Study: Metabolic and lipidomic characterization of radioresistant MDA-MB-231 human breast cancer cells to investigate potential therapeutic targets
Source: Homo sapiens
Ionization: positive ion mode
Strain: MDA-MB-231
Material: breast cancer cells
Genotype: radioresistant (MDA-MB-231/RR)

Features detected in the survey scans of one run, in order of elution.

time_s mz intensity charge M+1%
85 565.0 1.8e4 - -
85 837.0 1.8e4 - -
85 844.2 1.7e4 - -
85 745.5 1.7e4 - -
85 625.2 2.6e4 - -
85 576.3 2.5e4 - -
85 810.6 2.4e4 - -
85 611.9 2.4e4 - -
85 1014.9 2.1e4 - -
86 578.4 3.3e4 - -
86 808.5 3.0e4 - -
86 590.8 2.3e4 - -
86 747.5 2.2e4 - -
86 615.3 2.1e4 - -
86 921.9 2.1e4 - -
86 1070.9 2.0e4 - -
86 809.9 1.9e4 - -
86 826.0 1.9e4 - -
86 1019.4 1.8e4 - -
86 908.4 1.8e4 - -
86 734.4 3.4e4 1 53
86 576.6 2.8e4 - -
86 1168.4 2.6e4 - -
86 585.2 2.5e4 - -
86 579.8 2.1e4 - -
86 600.1 2.0e4 1 60
86 663.2 2.0e4 - -
86 911.5 2.0e4 - -
86 849.1 1.9e4 - -
86 828.8 1.7e4 - -
86 815.5 2.8e4 - -
86 790.4 2.5e4 - -
86 1042.9 2.3e4 - -
86 773.1 2.1e4 - -
86 944.0 1.9e4 - -
86 837.5 1.8e4 - -
86 586.0 1.8e4 - -
86 924.5 1.8e4 - -
86 799.3 2.3e4 - -
86 797.9 2.2e4 - -
86 776.8 2.1e4 - -
86 1032.5 1.7e4 - -
86 748.4 3.2e4 - -
86 772.8 2.3e4 - -
86 564.0 2.1e4 - -
86 983.3 1.9e4 - -
86 1057.7 1.7e4 - -
86 592.8 3.0e4 - -
86 504.6 2.3e4 - -
86 612.7 2.3e4 - -
86 777.2 1.9e4 1 73
86 775.9 1.8e4 - -
86 733.5 3.1e4 - -
86 1014.4 2.6e4 - -
86 614.3 2.3e4 - -
86 794.5 2.1e4 - -
86 623.3 2.1e4 - -
86 1085.6 1.9e4 1 68
86 1130.3 1.8e4 - -
86 1156.3 1.8e4 - -
86 1033.9 1.7e4 - -
87 611.1 3.4e4 - -
87 609.1 3.1e4 - -
87 508.5 2.6e4 - -
87 642.8 1.8e4 - -
87 643.2 1.9e4 - -
87 1059.8 1.9e4 1 67
87 586.2 1.8e4 - -
87 987.4 1.8e4 - -
87 639.9 1.7e4 - -
87 774.6 2.6e4 - -
87 780.4 1.8e4 - -
87 1007.2 1.7e4 - -
87 1037.3 2.2e4 - -
87 606.8 2.2e4 - -
87 593.5 2.2e4 - -
87 626.3 2.1e4 - -
87 790.9 2.0e4 - -
87 1034.6 1.9e4 - -
87 813.2 1.7e4 - -
87 614.8 2.8e4 1 58
87 718.4 2.5e4 - -
87 836.6 2.1e4 - -
87 579.8 1.9e4 - -
87 716.3 1.9e4 - -
87 686.0 1.8e4 - -
87 1034.3 2.8e4 - -
87 627.0 2.6e4 - -
87 1033.3 2.2e4 - -
87 523.8 1.8e4 - -
87 756.5 1.7e4 - -
87 612.1 2.6e4 - -
87 1155.7 2.4e4 - -
87 508.7 2.4e4 - -
87 1008.6 2.2e4 - -
87 706.7 2.0e4 - -
87 670.2 1.9e4 - -
87 1168.5 1.8e4 - -
88 594.5 3.3e4 - -
88 608.1 2.8e4 - -
